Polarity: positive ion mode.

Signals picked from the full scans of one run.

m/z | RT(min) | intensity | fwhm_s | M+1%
457.2 | 44.91 | 2.3e5 | 36 | -
458.3 | 44.91 | 2.0e5 | 59 | -
439.9 | 45.00 | 2.0e5 | 33 | -
461.0 | 45.00 | 1.9e5 | 80 | -
464.7 | 45.12 | 2.7e5 | 29 | -
366.6 | 45.12 | 2.6e5 | 24 | -
666.9 | 45.12 | 2.4e5 | 10 | -
366.0 | 45.17 | 3.8e5 | 25 | -
582.7 | 45.17 | 2.1e5 | 22 | -
453.0 | 45.17 | 1.9e5 | 32 | -
461.7 | 45.21 | 3.5e5 | 63 | -
545.4 | 45.21 | 2.8e5 | 25 | -
686.6 | 45.21 | 2.5e5 | 58 | -
610.1 | 45.21 | 2.4e5 | 14 | -
514.3 | 45.21 | 2.2e5 | 18 | -
500.0 | 45.21 | 2.2e5 | 32 | -
493.0 | 45.21 | 2.0e5 | 18 | -
694.2 | 45.21 | 1.9e5 | 16 | -
606.7 | 45.21 | 1.9e5 | 103 | -
571.1 | 45.21 | 1.9e5 | 22 | -
458.8 | 45.26 | 3.7e5 | 17 | -
472.2 | 45.26 | 3.1e5 | 21 | -
537.6 | 45.26 | 2.8e5 | 22 | -
722.2 | 45.26 | 2.7e5 | 11 | -
788.0 | 45.26 | 2.7e5 | 35 | -
497.1 | 45.26 | 2.6e5 | 22 | -
524.1 | 45.26 | 2.3e5 | 42 | -
741.4 | 45.26 | 2.3e5 | 17 | -
662.2 | 45.26 | 2.2e5 | 42 | -
742.6 | 45.26 | 2.1e5 | 29 | -
599.2 | 45.26 | 2.1e5 | 37 | -
469.2 | 45.26 | 2.0e5 | 16 | -
648.5 | 45.26 | 2.0e5 | 45 | -
491.6 | 45.30 | 3.6e5 | 27 | -
707.7 | 45.30 | 3.0e5 | 27 | -
476.9 | 45.30 | 2.9e5 | 32 | -
721.4 | 45.30 | 2.8e5 | 51 | -
502.8 | 45.30 | 2.7e5 | 30 | -
507.9 | 45.30 | 2.6e5 | 96 | -
748.8 | 45.30 | 2.5e5 | 37 | -
704.1 | 45.30 | 2.4e5 | 48 | -
511.9 | 45.30 | 2.4e5 | 63 | -
499.6 | 45.30 | 2.4e5 | 37 | -
626.8 | 45.30 | 2.3e5 | 56 | -
436.6 | 45.30 | 2.3e5 | 45 | -
493.8 | 45.30 | 2.2e5 | 11 | -
596.0 | 45.30 | 2.2e5 | 37 | -
636.8 | 45.30 | 2.1e5 | 25 | -
624.7 | 45.30 | 2.1e5 | 40 | -
678.2 | 45.30 | 2.1e5 | 32 | -
375.7 | 45.30 | 2.1e5 | 74 | -
681.9 | 45.30 | 2.0e5 | 45 | -
411.8 | 45.30 | 1.9e5 | 11 | -
575.4 | 45.30 | 1.9e5 | 29 | -
829.4 | 45.30 | 1.9e5 | 19 | -
693.4 | 45.35 | 4.1e5 | 32 | -
552.4 | 45.35 | 2.9e5 | 32 | -
563.9 | 45.35 | 2.8e5 | 17 | -
726.3 | 45.35 | 2.7e5 | 59 | -
507.5 | 45.35 | 2.5e5 | 27 | -
503.8 | 45.35 | 2.5e5 | 27 | -
746.5 | 45.35 | 2.5e5 | 14 | -
638.6 | 45.35 | 2.3e5 | 21 | -
513.1 | 45.35 | 2.3e5 | 67 | -
496.6 | 45.35 | 2.3e5 | 35 | -
514.8 | 45.35 | 2.3e5 | 75 | -
610.9 | 45.35 | 2.2e5 | 16 | -
733.7 | 45.35 | 2.1e5 | 25 | -
836.5 | 45.35 | 1.9e5 | 24 | -
763.8 | 45.35 | 1.9e5 | 25 | -
761.4 | 45.35 | 1.9e5 | 17 | -
645.8 | 45.40 | 3.3e5 | 51 | -
621.7 | 45.40 | 3.2e5 | 48 | -
495.2 | 45.40 | 3.2e5 | 22 | -
489.8 | 45.40 | 3.0e5 | 26 | -
468.1 | 45.40 | 3.0e5 | 27 | -
601.5 | 45.40 | 2.9e5 | 31 | -
758.2 | 45.40 | 2.4e5 | 13 | -
557.8 | 45.40 | 2.4e5 | 22 | -
766.4 | 45.40 | 2.4e5 | 11 | -
561.8 | 45.40 | 2.4e5 | 17 | -
777.7 | 45.40 | 2.4e5 | 27 | -
546.5 | 45.40 | 2.1e5 | 27 | -
752.9 | 45.40 | 2.0e5 | 45 | -
584.5 | 45.40 | 2.0e5 | 37 | -
724.7 | 45.40 | 2.0e5 | 29 | -
783.3 | 45.40 | 2.0e5 | 27 | -
789.7 | 45.40 | 1.8e5 | 27 | -
471.9 | 45.44 | 3.8e5 | 48 | -
634.7 | 45.44 | 3.5e5 | 21 | -
516.9 | 45.44 | 3.5e5 | 30 | -
643.0 | 45.44 | 3.1e5 | 48 | -
513.8 | 45.44 | 3.0e5 | 25 | -
553.9 | 45.44 | 2.8e5 | 34 | -
488.2 | 45.44 | 2.7e5 | 54 | -
858.2 | 45.44 | 2.6e5 | 35 | -
594.8 | 45.44 | 2.5e5 | 32 | -
669.9 | 45.44 | 2.4e5 | 35 | -
654.1 | 45.44 | 2.4e5 | 26 | -
539.6 | 45.44 | 2.4e5 | 32 | -
